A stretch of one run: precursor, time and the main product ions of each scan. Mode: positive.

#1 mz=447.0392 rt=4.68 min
160.085 100
271.155 35
308.873 12
158.058 11
272.149 11
265.107 10
176.101 10
135.061 10
312.152 10
106.064 9
141.099 9
304.864 9
213.946 9
416.208 9
154.043 9
107.046 8
107.968 8
197.985 8
341.406 8
193.136 8
217.122 8
273.158 8

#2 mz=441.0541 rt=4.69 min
135.055 100
107.061 75
219.063 30
409.175 23
325.120 21
353.110 21
191.068 21
231.062 21
259.059 20
276.134 18
207.108 16
224.068 16
275.129 16
210.057 15
95.060 14
366.917 13
192.067 13
136.059 12
139.122 12
373.323 12
288.104 12
287.146 11

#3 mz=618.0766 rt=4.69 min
435.189 100
184.095 64
489.201 57
490.201 56
126.092 55
447.185 52
432.782 47
391.176 44
151.088 43
158.960 43
179.026 42
484.271 42
205.122 41
247.070 40
128.073 38
279.101 38
141.096 37
468.929 37
139.073 36
312.159 35
333.088 35
280.183 34

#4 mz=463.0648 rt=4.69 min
189.102 100
146.059 61
109.096 56
435.232 55
443.233 48
461.204 48
146.076 43
265.911 43
131.075 39
160.073 39
148.072 37
232.121 37
355.154 35
461.189 34
313.099 33
323.220 33
437.128 32
282.122 31
415.255 31
130.063 30
330.865 30
173.084 30

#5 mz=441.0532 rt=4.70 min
135.055 100
107.060 96
353.109 44
219.064 38
275.123 38
231.065 31
287.137 31
409.164 30
136.060 28
108.061 26
325.131 23
354.118 23
203.068 22
381.189 21
220.073 19
232.066 19
288.128 18
341.097 17
221.062 17
95.064 16
236.808 15
119.855 14

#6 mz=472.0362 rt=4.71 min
313.116 100
160.087 64
182.067 62
314.119 46
271.156 43
217.046 29
249.041 27
109.912 27
193.053 26
118.049 24
147.078 24
304.975 23
176.955 23
282.135 23
160.983 22
244.231 22
245.137 22
409.185 22
246.029 21
163.038 21
190.021 20
281.123 20

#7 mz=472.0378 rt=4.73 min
160.139 100
313.215 91
271.243 62
161.145 61
182.125 53
279.197 31
231.101 30
252.143 30
314.226 26
413.160 24
193.092 20
347.208 20
410.316 20
133.070 20
163.100 20
206.100 20
452.370 20
182.151 19
230.101 19
156.829 19
227.127 19
216.118 18

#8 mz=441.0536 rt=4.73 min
107.097 100
135.098 68
219.134 67
275.216 65
108.107 61
409.307 58
191.132 47
353.228 39
353.284 33
157.156 32
231.141 32
381.298 31
341.162 30
287.212 30
121.101 28
354.226 28
185.948 27
221.110 27
232.140 26
283.154 25
325.248 25
190.127 25

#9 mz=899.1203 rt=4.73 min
450.361 100
160.139 99
271.245 84
451.362 29
272.247 15
299.251 10
161.142 10
245.206 8
452.366 6
273.246 4
135.086 4
246.213 3
300.252 3
230.245 3
317.264 3
158.108 2
136.095 2
205.912 2
116.856 2
362.252 2
271.166 2
599.033 2

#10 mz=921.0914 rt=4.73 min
313.217 100
472.350 52
314.223 21
160.141 14
182.130 12
473.351 12
450.367 8
790.265 7
474.342 6
271.246 5
678.210 4
218.098 4
353.246 4
488.329 4
216.115 4
183.135 4
189.099 4
251.072 4
297.073 4
356.032 4
435.086 4
507.374 4

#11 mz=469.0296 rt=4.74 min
160.140 100
313.218 62
271.245 49
234.129 29
230.098 29
182.132 27
462.353 23
161.143 21
248.118 20
216.112 17
419.294 17
303.195 15
228.091 14
179.112 13
246.176 13
260.192 12
252.154 12
129.048 12
165.122 12
229.231 12
187.084 11
339.226 11

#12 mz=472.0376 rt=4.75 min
160.140 100
313.215 48
182.123 29
161.144 24
216.120 21
271.238 16
223.139 15
415.229 14
205.093 14
328.350 14
313.258 14
293.246 13
322.228 13
196.080 13
132.089 13
129.075 12
215.080 12
314.225 12
179.140 12
230.100 12
250.249 12
128.088 11

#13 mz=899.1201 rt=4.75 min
450.360 100
271.245 80
160.139 70
451.362 33
272.244 13
452.371 11
299.256 7
245.206 6
217.205 5
161.141 5
317.283 5
411.744 5
450.124 4
335.209 4
213.812 4
444.663 4
235.271 4
351.243 4
169.974 4
357.193 4
337.060 4
494.332 4

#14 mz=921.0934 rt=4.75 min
313.217 100
472.347 63
314.223 28
473.356 27
182.129 24
678.185 15
183.130 12
790.258 12
808.269 10
190.078 8
450.358 8
525.307 8
464.215 8
474.333 7
299.245 7
472.292 7
566.332 7
313.364 7
335.214 7
160.137 7
246.020 7
315.210 7

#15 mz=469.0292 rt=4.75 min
160.140 100
216.114 92
313.218 49
230.099 47
271.240 45
234.135 32
252.153 32
233.109 25
198.100 24
297.217 24
285.276 23
462.336 23
118.106 22
331.256 22
223.106 22
285.186 22
126.962 21
260.206 21
119.103 21
135.091 21
339.239 21
161.138 20

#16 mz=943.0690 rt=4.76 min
160.137 100
335.213 100
495.325 66
336.212 59
562.351 57
313.230 55
494.338 54
567.602 53
175.091 50
359.193 48
652.216 45
723.894 42
799.268 42
550.303 41
785.590 41
250.265 40
451.366 40
663.305 40
496.341 38
675.283 38
301.180 37
405.158 36

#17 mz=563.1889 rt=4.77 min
559.611 100
163.105 94
351.128 89
407.074 87
290.060 83
345.945 83
374.069 83
554.565 83
555.625 83
337.114 79
446.676 79
505.352 79
540.177 79
320.174 77
545.268 75
139.073 74
413.237 74
480.983 74
516.106 74
128.046 72
430.277 72
213.015 70

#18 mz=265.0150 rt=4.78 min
160.085 100
180.048 68
117.078 64
132.971 49
134.086 47
109.086 45
178.141 43
197.014 41
205.076 37
105.066 36
142.070 23
188.056 13
112.110 11

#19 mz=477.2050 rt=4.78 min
250.175 100
251.178 19
317.084 11
263.053 10
278.865 9
101.949 9
132.982 8
338.397 8
135.049 8
233.901 7
197.915 7
257.074 7
381.131 7
108.111 6
249.941 6
250.998 6
323.947 6
248.744 6
305.159 6
398.296 6
410.886 6
457.054 6

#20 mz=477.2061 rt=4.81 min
250.178 100
251.179 20
157.081 13
251.216 12
267.081 12
245.028 11
341.093 10
229.976 10
265.188 10
475.294 10
317.208 9
263.008 9
389.153 9
205.104 8
401.208 8
156.951 7
277.040 7
279.085 6
407.243 6
253.106 6
133.980 5
387.679 5

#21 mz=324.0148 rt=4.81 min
189.054 100
252.069 47
105.045 46
133.985 33
171.874 33
266.099 33
245.187 32
190.062 31
133.065 28
101.945 27
260.962 27
140.985 23
246.073 22
170.097 21
321.265 19
219.896 9

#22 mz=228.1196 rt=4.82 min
109.103 100
142.077 58
107.089 49
95.085 42
97.081 40
165.027 36
156.979 35
182.185 32
120.093 26
174.057 16
153.049 8
164.981 8

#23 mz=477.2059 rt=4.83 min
250.175 100
251.175 18
235.951 11
105.942 10
429.278 10
273.076 10
292.093 10
293.026 10
252.192 10
242.895 9
475.159 9
371.122 8
418.212 8
377.119 7
249.038 7
264.951 7
214.053 6
475.285 6
280.934 4
121.996 1

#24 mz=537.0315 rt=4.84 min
358.152 100
403.172 65
404.159 61
386.146 30
213.064 22
359.152 20
405.164 17
347.096 16
257.088 15
336.170 14
214.047 10
244.105 10
174.049 9
493.230 9
217.095 8
157.025 8
213.098 7
348.096 7
163.123 7
387.146 6
404.098 6
192.122 6

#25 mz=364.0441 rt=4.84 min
179.042 100
133.039 78
163.124 62
189.103 57
135.058 56
217.096 56
133.070 54
244.112 52
108.069 44
119.063 43
132.082 41
137.013 41
106.029 38
247.176 32
161.040 30
155.055 30
265.172 30
134.045 29
255.267 29
162.077 28
176.083 28
237.093 28

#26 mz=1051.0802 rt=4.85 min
537.207 100
538.212 34
358.150 24
403.174 15
386.145 15
404.164 12
539.216 7
347.102 7
387.146 3
359.152 3
537.297 2
364.161 2
405.154 2
157.026 2
337.168 2
493.230 2
537.111 2
365.169 2
348.092 2
539.295 1
213.099 1
559.191 1

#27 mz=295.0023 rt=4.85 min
163.124 100
228.081 84
173.108 75
217.999 70
145.084 59
197.044 52
198.055 51
219.080 51
129.023 49
247.045 48
223.137 47
210.071 45
140.167 43
185.020 43
234.063 43
238.050 43
147.054 41
119.059 40
158.093 40
220.033 40
106.070 39
125.844 39

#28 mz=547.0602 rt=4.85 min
279.102 100
390.165 93
184.095 75
130.088 64
321.132 62
337.103 62
250.097 62
400.166 62
244.116 54
386.150 51
419.167 49
240.150 45
173.059 44
165.127 42
537.191 42
230.181 41
234.760 41
405.157 40
253.147 38
310.067 38
129.075 37
380.172 37

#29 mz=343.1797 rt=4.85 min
240.233 100
272.103 51
191.125 47
228.078 47
134.015 44
241.233 40
123.117 37
218.003 37
248.015 34
274.822 34
163.122 33
215.813 33
158.083 32
187.175 32
146.100 29
190.059 29
203.012 28
105.029 25
233.065 24
284.296 24
141.014 23
271.319 22

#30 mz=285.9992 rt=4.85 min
119.061 100
262.036 75
175.007 60
129.019 57
199.087 55
220.038 55
145.065 51
212.072 51
128.055 50
219.071 50
175.025 49
105.067 47
182.043 46
217.997 46
119.090 43
188.001 43
203.015 43
147.062 42
191.126 42
239.024 41
261.052 41
138.986 40

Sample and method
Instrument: maXis
Run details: method: Bruker maXis qTOF, positive ESI, C18 reversed phase LC-MS/MS; material: natural product library compound MLS001049111; run type: standard
Dataset: NIH Natural Products Library
